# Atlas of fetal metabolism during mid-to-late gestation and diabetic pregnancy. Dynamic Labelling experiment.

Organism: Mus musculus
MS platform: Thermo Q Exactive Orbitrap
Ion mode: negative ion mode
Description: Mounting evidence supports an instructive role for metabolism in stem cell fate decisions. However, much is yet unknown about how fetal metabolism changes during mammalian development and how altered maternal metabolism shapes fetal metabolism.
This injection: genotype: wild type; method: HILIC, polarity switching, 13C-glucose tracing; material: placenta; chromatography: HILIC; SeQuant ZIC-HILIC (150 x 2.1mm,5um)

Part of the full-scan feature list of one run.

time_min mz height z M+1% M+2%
22.57 482.8221 3.8e4 - - -
22.57 94.9883 1.2e4 - - -
22.62 382.8634 5.3e4 - - -
22.62 355.8768 3.5e4 - - -
22.62 300.9151 3.5e4 - - -
22.62 448.8349 3.1e4 - - -
22.62 343.8688 2.8e4 - - -
22.62 396.8503 2.3e4 - - -
22.62 363.8650 1.9e4 - - -
22.62 322.8908 1.6e4 - - -
22.62 221.1534 1.1e4 - - -
22.62 171.0396 1.0e4 - - -
22.68 120.9948 4.5e4 - - -
22.68 406.8790 2.8e4 - - -
22.68 340.9073 2.3e4 - - -
22.68 588.7853 1.8e4 - - -
22.68 366.8866 1.3e4 - - -
22.73 408.8576 2.7e4 - - -
22.79 372.8913 5.0e4 - - -
22.79 478.8553 3.1e4 - - -
22.79 456.8322 2.1e4 - - -
22.79 391.8651 1.7e4 - - -
22.84 138.0292 9.7e4 - - -
22.84 120.0187 6.1e4 - - -
22.84 126.0292 5.2e4 - - -
22.84 384.8739 4.5e4 - - -
22.84 127.0133 3.4e4 - - -
22.84 84.0076 3.4e4 - - -
22.84 129.0289 2.7e4 - - -
22.84 72.9916 2.6e4 - - -
22.84 438.8629 2.4e4 - - -
22.84 124.0135 2.2e4 - - -
22.84 136.0388 2.0e4 - - -
22.84 117.0192 2.0e4 - - -
22.84 195.0504 1.6e4 - - -
22.90 108.0187 1.8e5 - - -
22.90 113.0340 1.7e5 - - -
22.90 559.8113 1.7e5 - - -
22.90 665.7753 1.7e5 - - -
22.90 150.0656 1.6e5 - - -
22.90 163.0608 1.6e5 - - -
22.90 92.0239 1.6e5 - - -
22.90 95.0235 1.6e5 - - -
22.90 80.9637 1.6e5 - - -
22.90 632.7894 1.6e5 - - -
22.90 119.0234 1.5e5 - - -
22.90 124.0500 1.5e5 - - -
22.90 145.0504 1.5e5 - - -
22.90 685.7712 1.5e5 - - -
22.90 118.0394 1.5e5 - - -
22.90 123.0547 1.5e5 - - -
22.90 99.0184 1.5e5 - - -
22.90 175.0609 1.4e5 - - -
22.90 123.0183 1.3e5 - - -
22.90 97.0392 1.3e5 - - -
22.90 96.0075 1.3e5 - - -
22.90 152.0449 1.2e5 - - -
22.90 164.0449 1.2e5 - - -
22.90 81.0443 1.2e5 - - -
22.90 114.0181 1.2e5 - - -
22.90 127.0496 1.1e5 - - -
22.90 146.0343 1.1e5 - - -
22.90 150.0292 1.1e5 - - -
22.90 133.0503 1.1e5 - - -
22.90 149.0452 1.1e5 - - -
22.90 187.0609 1.1e5 - - -
22.90 139.0496 1.0e5 - - -
22.90 166.0602 1.0e5 - - -
22.90 133.0391 9.9e4 - - -
22.90 157.0504 9.8e4 - - -
22.90 738.7535 9.5e4 - - -
22.90 162.0656 9.5e4 - - -
22.90 110.0232 9.4e4 - - -
22.90 75.0072 9.2e4 - - -
22.90 140.0449 8.9e4 - - -
22.90 161.0453 8.8e4 - - -
22.90 173.0453 8.5e4 - - -
22.90 160.0499 8.4e4 - - -
22.90 111.0548 8.2e4 - - -
22.90 112.0388 8.2e4 - - -
22.90 178.0606 8.1e4 - - -
22.90 189.0766 7.8e4 - - -
22.90 135.0547 7.6e4 - - -
22.90 135.0184 7.5e4 - - -
22.90 116.0238 7.3e4 - - -
22.90 100.0024 7.2e4 - - -
22.90 100.0388 7.0e4 - - -
22.90 138.0656 6.8e4 - - -
22.90 141.0289 6.8e4 - - -
22.90 191.0559 6.6e4 - - -
22.90 151.0496 6.5e4 - - -
22.90 177.0766 6.1e4 - - -
22.90 202.0719 5.9e4 - - -
22.90 179.0558 5.9e4 - - -
22.90 154.0605 5.5e4 - - -
22.90 94.0283 5.5e4 - - -
22.90 153.0289 5.4e4 - - -
22.90 93.0079 5.4e4 - - -
22.90 155.0445 5.2e4 - - -
22.90 201.0765 5.1e4 - - -
